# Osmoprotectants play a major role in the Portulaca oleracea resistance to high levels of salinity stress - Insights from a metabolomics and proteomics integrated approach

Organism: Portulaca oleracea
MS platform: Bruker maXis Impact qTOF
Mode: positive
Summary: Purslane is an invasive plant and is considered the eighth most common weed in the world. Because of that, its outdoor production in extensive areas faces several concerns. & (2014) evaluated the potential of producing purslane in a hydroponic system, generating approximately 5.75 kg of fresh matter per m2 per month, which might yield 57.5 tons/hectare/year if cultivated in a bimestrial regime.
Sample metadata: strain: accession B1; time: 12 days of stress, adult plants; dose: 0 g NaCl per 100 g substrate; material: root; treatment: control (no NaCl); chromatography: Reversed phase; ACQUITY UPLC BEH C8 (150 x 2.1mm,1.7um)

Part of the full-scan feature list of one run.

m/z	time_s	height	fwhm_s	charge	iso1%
642.8	420	8.9e2	6	-	-
720.2	421	1.4e3	33	-	-
747.9	421	8.9e2	14	-	-
433.3	421	1.0e3	10	-	-
492.9	421	8.5e2	5	-	-
307.2	422	2.4e3	5	-	-
739.2	422	8.6e2	9	-	-
855.6	422	1.1e3	61	-	-
664.5	423	9.2e2	7	-	-
897.1	423	8.5e2	8	-	-
297.2	423	9.0e2	17	-	-
875.0	423	8.8e2	26	-	-
306.9	423	8.5e2	24	-	-
306.1	424	1.7e3	47	-	-
293.2	424	1.3e3	21	-	-
330.2	424	8.6e2	3	-	-
452.4	424	8.3e2	4	-	-
388.2	424	1.0e3	10	-	-
984.2	424	8.4e2	20	-	-
661.8	425	8.8e2	13	-	-
758.2	425	8.6e2	54	-	-
797.9	425	8.4e2	20	-	-
777.9	425	8.4e2	13	-	-
307.2	425	2.5e3	4	-	-
289.2	425	1.9e3	9	-	-
327.2	425	1.6e3	3	-	-
509.8	426	1.0e3	2	-	-
424.4	426	8.2e2	3	-	-
1041.7	426	9.1e2	4	-	-
926.2	427	1.1e3	22	-	-
894.6	427	8.6e2	8	-	-
838.6	427	9.2e2	12	-	-
856.0	427	8.6e2	11	-	-
776.8	427	8.5e2	3	-	-
797.9	428	9.2e2	3	-	-
868.1	428	1.1e3	48	-	-
1099.8	428	8.6e2	3	-	-
301.1	429	2.0e3	8	-	-
778.2	429	1.2e3	69	-	-
816.9	429	1.1e3	34	-	-
762.6	429	2.1e3	10	-	-
435.4	429	8.4e2	5	-	-
623.5	429	8.2e2	3	-	-
308.2	430	1.1e3	19	-	-
1012.7	430	9.0e2	22	-	-
430.9	430	1.4e3	10	-	-
327.0	431	1.3e3	18	-	-
329.2	431	2.1e3	23	-	-
367.1	432	9.8e2	4	-	-
809.6	432	9.0e2	38	-	-
359.3	432	8.5e2	16	-	-
486.3	432	1.3e3	22	-	-
839.1	432	1.0e3	16	-	-
971.7	432	9.1e2	5	-	-
1522.0	433	8.8e2	7	-	-
722.5	433	1.3e3	5	-	-
354.3	433	1.2e3	93	-	-
681.2	433	8.4e2	11	-	-
293.2	435	1.3e3	7	-	-
461.4	435	1.1e3	30	-	-
468.4	435	9.7e2	21	-	-
352.9	435	8.4e2	3	-	-
473.8	435	1.2e3	41	-	-
954.7	435	1.1e3	35	-	-
684.2	435	8.3e2	6	-	-
894.3	436	9.5e2	24	-	-
933.3	436	8.9e2	6	-	-
430.9	436	9.8e2	12	-	-
820.5	436	8.6e2	2	-	-
327.2	437	1.8e3	5	-	-
867.6	437	9.7e2	8	-	-
1010.7	437	8.7e2	2	-	-
329.2	437	1.9e3	9	-	-
371.3	438	2.5e3	3	-	-
307.2	438	2.4e3	7	-	-
455.3	438	9.6e2	5	-	-
327.1	438	1.5e3	5	-	-
797.9	439	9.9e2	3	-	-
362.9	439	1.6e3	26	-	-
301.1	440	1.5e3	7	-	-
345.1	440	1.2e3	31	-	-
297.3	440	1.2e3	5	-	-
482.4	440	1.2e3	44	-	-
430.9	440	9.8e2	8	-	-
323.2	440	2.3e3	4	-	-
797.2	440	1.0e3	14	-	-
371.3	441	2.6e3	4	-	-
492.8	441	8.3e2	7	-	-
307.2	442	2.5e3	7	-	-
436.9	442	9.6e2	5	-	-
762.6	442	2.0e3	10	-	-
897.1	442	8.4e2	10	-	-
817.3	443	8.6e2	5	-	-
327.2	443	1.6e3	2	-	-
838.6	444	9.6e2	10	-	-
991.0	444	8.7e2	3	-	-
430.9	444	9.0e2	7	-	-
868.1	445	9.2e2	4	-	-
293.2	445	1.9e3	8	-	-
875.0	445	9.5e2	25	-	-
353.3	445	9.4e2	17	-	-
719.9	445	9.2e2	11	-	-
506.9	446	8.6e2	6	-	-
453.8	446	1.2e3	4	-	-
839.1	446	1.0e3	2	-	-
307.2	447	2.3e3	4	-	-
327.2	447	1.6e3	9	-	-
362.9	448	1.6e3	14	-	-
762.6	448	1.8e3	14	-	-
816.9	448	1.3e3	45	-	-
388.2	448	1.0e3	22	-	-
308.2	448	9.8e2	9	-	-
371.3	450	2.3e3	3	-	-
339.3	450	1.2e3	22	-	-
301.1	450	1.8e3	6	-	-
681.5	450	1.2e3	11	-	-
398.9	450	9.5e2	8	-	-
1042.2	450	9.4e2	23	-	-
810.1	451	1.0e3	6	-	-
838.6	452	1.0e3	8	-	-
797.6	452	8.5e2	4	-	-
809.6	452	1.1e3	13	-	-
739.2	452	9.1e2	15	-	-
925.7	453	8.6e2	14	-	-
894.7	453	8.2e2	18	-	-
301.1	453	1.5e3	8	-	-
720.2	453	9.4e2	10	-	-
289.2	454	2.2e3	26	-	-
378.9	454	1.0e3	45	-	-
758.6	454	9.1e2	8	-	-
1522.0	454	1.5e3	12	-	-
897.6	454	1.2e3	4	-	-
923.0	454	1.2e3	75	-	-
299.9	454	1.1e3	2	-	-
955.2	454	9.0e2	19	-	-
926.2	454	9.0e2	15	-	-
499.9	455	2.2e3	2	-	-
471.9	455	2.2e3	6	-	-
297.9	455	2.1e3	7	-	-
513.8	455	1.9e3	1	-	-
337.0	455	1.8e3	4	-	-
495.8	455	1.6e3	10	-	-
523.9	455	1.1e3	80	-	-
428.8	455	1.1e3	4	-	-
295.9	455	1.0e3	9	-	-
350.9	455	9.3e2	3	-	-
913.7	455	9.2e2	20	-	-
470.8	455	9.0e2	5	-	-
469.8	455	8.4e2	4	-	-
1029.7	455	8.3e2	3	-	-
668.7	455	1.4e3	13	-	-
359.3	455	1.1e3	19	-	-
660.9	455	9.4e2	6	-	-
485.8	455	8.4e2	5	-	-
323.1	456	2.6e3	3	1	26
371.3	456	2.5e3	4	-	-
329.2	456	2.4e3	86	-	-
983.7	456	1.2e3	6	-	-
780.6	456	1.1e3	76	-	-
839.6	456	8.2e2	4	-	-
669.7	457	9.2e2	5	-	-
868.1	457	9.1e2	4	-	-
351.0	457	1.2e3	3	-	-
690.6	457	1.2e3	11	-	-
758.2	457	8.5e2	4	-	-
371.3	458	2.4e3	6	-	-
301.1	458	1.5e3	3	-	-
362.9	458	1.4e3	6	-	-
1041.7	458	9.2e2	3	-	-
797.9	458	8.6e2	6	-	-
461.4	458	9.7e2	8	-	-
700.7	458	9.6e2	18	-	-
1222.0	459	2.0e3	20	-	-
371.2	459	9.7e2	4	-	-
293.2	459	1.2e3	13	-	-
780.6	459	1.1e3	76	-	-
758.9	460	1.1e3	35	-	-
353.3	461	9.2e2	20	-	-
521.8	461	8.8e2	9	-	-
642.5	461	9.8e2	13	-	-
373.9	461	8.9e2	8	-	-
473.8	462	1.2e3	37	-	-
431.2	462	1.1e3	25	-	-
336.9	462	9.7e2	2	-	-
777.9	462	8.4e2	3	-	-
327.2	463	2.0e3	9	-	-
762.6	464	1.5e3	16	-	-
894.3	464	8.9e2	9	-	-
1223.0	464	8.4e2	6	-	-
511.5	464	1.1e3	21	-	-
642.8	464	8.2e2	4	-	-
301.1	465	1.8e3	13	-	-
867.6	465	1.0e3	29	-	-
461.4	465	9.3e2	36	-	-
896.6	465	9.3e2	28	-	-
308.2	465	9.0e2	16	-	-
360.3	465	8.2e2	6	-	-
700.8	465	8.1e2	9	-	-
362.9	466	1.4e3	6	-	-
430.9	466	9.2e2	9	-	-
379.0	466	1.8e3	4	-	-
816.6	466	8.8e2	10	-	-
647.5	467	1.5e3	14	-	-
648.5	467	1.1e3	12	-	-
954.7	467	9.6e2	6	-	-
984.2	467	9.2e2	12	-	-
336.9	467	1.1e3	2	-	-
354.3	467	9.6e2	13	-	-
315.2	468	1.4e3	24	-	-
463.4	468	8.5e2	23	-	-
868.1	468	8.8e2	13	-	-
308.2	469	9.0e2	16	-	-
758.5	470	1.0e3	12	-	-
340.3	470	8.2e2	4	-	-
739.9	471	1.1e3	22	-	-
719.9	471	8.6e2	8	-	-
836.3	471	1.3e3	27	-	-
486.3	471	8.6e2	15	-	-
810.1	471	8.2e2	6	-	-
327.2	472	1.8e3	6	-	-
423.5	473	1.1e3	23	-	-
482.4	473	1.1e3	25	-	-
661.8	474	1.2e3	7	-	-
293.2	476	1.4e3	16	-	-
353.3	476	8.9e2	22	-	-
299.9	477	1.0e3	9	-	-
778.6	477	9.2e2	17	-	-
797.6	477	8.9e2	26	-	-
925.7	477	8.9e2	22	-	-
662.1	477	8.4e2	4	-	-
832.2	477	8.4e2	6	-	-
855.9	477	8.8e2	5	-	-
430.9	478	9.7e2	3	-	-
337.0	478	8.8e2	3	-	-
285.0	478	1.2e3	2	-	-
513.8	478	9.7e2	17	-	-
623.1	478	8.2e2	6	-	-
453.8	479	2.0e3	7	-	-
531.9	479	1.5e3	3	-	-
378.9	479	1.3e3	36	-	-
428.8	479	9.9e2	3	-	-
681.2	479	9.1e2	4	-	-
867.6	479	8.7e2	7	-	-
430.9	479	8.6e2	6	-	-
923.0	479	1.2e3	78	-	-
388.2	479	9.4e2	14	-	-
345.1	480	1.2e3	15	-	-
739.5	480	9.0e2	9	-	-
301.1	480	1.7e3	8	-	-
719.9	480	1.2e3	12	-	-
307.2	481	2.5e3	12	-	-
752.0	481	9.9e2	15	-	-
739.2	481	8.8e2	5	-	-
839.1	481	8.8e2	24	-	-
836.6	481	8.6e2	14	-	-
285.0	482	2.0e3	5	-	-
762.6	482	1.6e3	6	-	-
362.9	482	1.5e3	14	-	-
875.0	482	8.2e2	21	-	-
1042.7	482	8.2e2	7	-	-
327.2	482	1.8e3	11	-	-
777.9	482	1.0e3	15	-	-
371.2	483	2.2e3	2	-	-
354.3	483	9.2e2	9	-	-
955.2	483	8.6e2	13	-	-
700.8	483	9.7e2	11	-	-
436.3	484	1.2e3	58	-	-
430.9	484	9.9e2	6	-	-
433.3	484	8.8e2	12	-	-
780.6	485	9.6e2	15	-	-
301.1	485	1.5e3	4	-	-
388.3	485	1.2e3	8	-	-
431.2	485	9.6e2	18	-	-
1042.2	485	8.8e2	10	-	-
758.6	486	1.1e3	13	-	-
809.6	486	1.1e3	33	-	-
1013.2	486	8.5e2	10	-	-
700.5	486	1.2e3	19	-	-
797.9	487	9.0e2	8	-	-
913.7	487	8.1e2	7	-	-
789.6	487	1.2e3	12	-	-
379.0	487	1.0e3	7	-	-
322.9	487	1.0e3	4	-	-
797.6	487	1.0e3	5	-	-
307.2	488	2.6e3	5	1	32
438.4	488	1.1e3	47	-	-
781.1	488	1.1e3	13	-	-
391.3	488	9.1e2	5	-	-
295.0	489	2.5e3	6	-	-
739.5	489	1.1e3	11	-	-
984.2	489	8.3e2	7	-	-
327.2	489	1.4e3	2	-	-
762.6	489	1.2e3	7	1	61
362.9	489	1.2e3	9	-	-
955.7	489	8.9e2	9	-	-
482.4	490	1.1e3	65	-	-
293.2	490	1.5e3	19	-	-
468.4	490	9.3e2	14	-	-
299.9	490	8.8e2	5	-	-
327.1	491	1.6e3	10	-	-
816.9	491	1.1e3	38	-	-
926.2	491	9.0e2	39	-	-
681.5	491	8.8e2	17	-	-
954.7	492	1.2e3	20	-	-
1048.8	492	8.9e2	5	1	104
611.4	492	1.7e3	10	-	-
306.9	492	1.2e3	36	-	-
560.5	493	1.6e3	14	-	-
609.4	493	1.3e3	12	-	-
430.9	493	1.1e3	10	-	-
301.1	493	1.5e3	9	-	-
313.2	493	9.5e2	4	-	-
797.2	493	9.4e2	4	-	-
289.2	494	2.2e3	37	-	-
582.5	494	8.1e2	13	-	-
598.4	494	9.2e2	4	-	-
722.5	494	9.0e2	4	-	-
612.4	494	8.1e2	13	-	-
371.3	495	2.5e3	5	-	-
758.2	495	1.1e3	22	-	-
581.5	495	1.7e3	14	-	-
983.7	495	8.2e2	21	-	-
597.4	496	1.3e3	14	-	-
868.1	496	1.0e3	20	-	-
839.1	496	9.6e2	20	-	-
1048.8	496	8.4e2	4	-	-
719.9	497	1.2e3	5	-	-
552.4	497	8.2e2	8	-	-
530.5	497	1.5e3	14	-	-
836.3	497	1.2e3	22	-	-
739.2	497	8.6e2	8	-	-
700.8	497	8.2e2	18	-	-
491.8	498	1.7e3	23	1	52
362.9	498	1.3e3	9	-	-
567.4	499	1.5e3	9	-	-
354.3	499	1.1e3	33	-	-
700.5	499	9.0e2	5	-	-
549.4	499	9.0e2	48	-	-
551.4	499	2.1e3	13	-	-
734.7	499	8.6e2	5	-	-
486.3	500	1.2e3	60	-	-
867.6	500	8.8e2	19	-	-
285.0	500	1.9e3	29	-	-
797.9	500	1.0e3	8	-	-
955.7	500	8.7e2	5	-	-
762.6	501	1.1e3	6	-	-
810.1	501	9.8e2	14	-	-
722.5	501	9.4e2	2	-	-
324.2	501	8.8e2	37	-	-
307.2	502	2.3e3	2	-	-
310.9	502	1.6e3	39	-	-
681.8	502	9.2e2	8	-	-
720.2	502	9.0e2	11	-	-
896.6	503	1.0e3	42	-	-
431.2	503	9.4e2	29	-	-
362.9	504	1.2e3	11	-	-
473.8	504	9.3e2	43	-	-
341.3	504	8.3e2	6	-	-
984.2	504	9.5e2	28	-	-
797.2	504	8.4e2	4	-	-
662.1	505	8.7e2	4	-	-
832.2	506	1.3e3	3	-	-
719.9	506	1.0e3	7	-	-
294.9	506	2.3e3	6	-	-
509.8	506	9.2e2	14	-	-
307.2	507	2.6e3	5	-	-
301.1	507	1.6e3	12	-	-
315.2	507	1.0e3	13	-	-
758.9	507	9.6e2	57	-	-
431.2	507	9.4e2	29	-	-
722.5	507	8.3e2	6	-	-
327.2	507	1.7e3	4	-	-
293.2	507	1.3e3	5	-	-
758.5	507	1.0e3	18	-	-
809.6	508	9.5e2	16	-	-
294.9	509	2.5e3	3	-	-
339.3	509	1.1e3	44	-	-
301.1	509	1.1e3	4	-	-
875.0	512	1.0e3	15	-	-
855.6	512	9.1e2	12	-	-
933.0	512	8.1e2	5	-	-
867.6	513	9.8e2	62	-	-
623.0	513	8.8e2	18	-	-
780.6	513	9.4e2	12	-	-
763.6	513	9.3e2	3	-	-
293.1	514	1.4e3	2	-	-
353.3	514	8.8e2	19	-	-
642.8	514	8.3e2	13	-	-
722.5	514	8.3e2	3	-	-
897.1	514	1.3e3	12	-	-
453.8	514	1.0e3	6	-	-
489.8	515	1.3e3	8	-	-
838.6	515	1.0e3	83	-	-
762.6	516	1.2e3	14	-	-
664.5	516	1.0e3	54	-	-
797.6	516	9.4e2	24	-	-
327.2	516	1.6e3	12	-	-
339.3	516	1.0e3	18	-	-
955.2	516	9.4e2	38	-	-
433.3	516	8.5e2	8	-	-
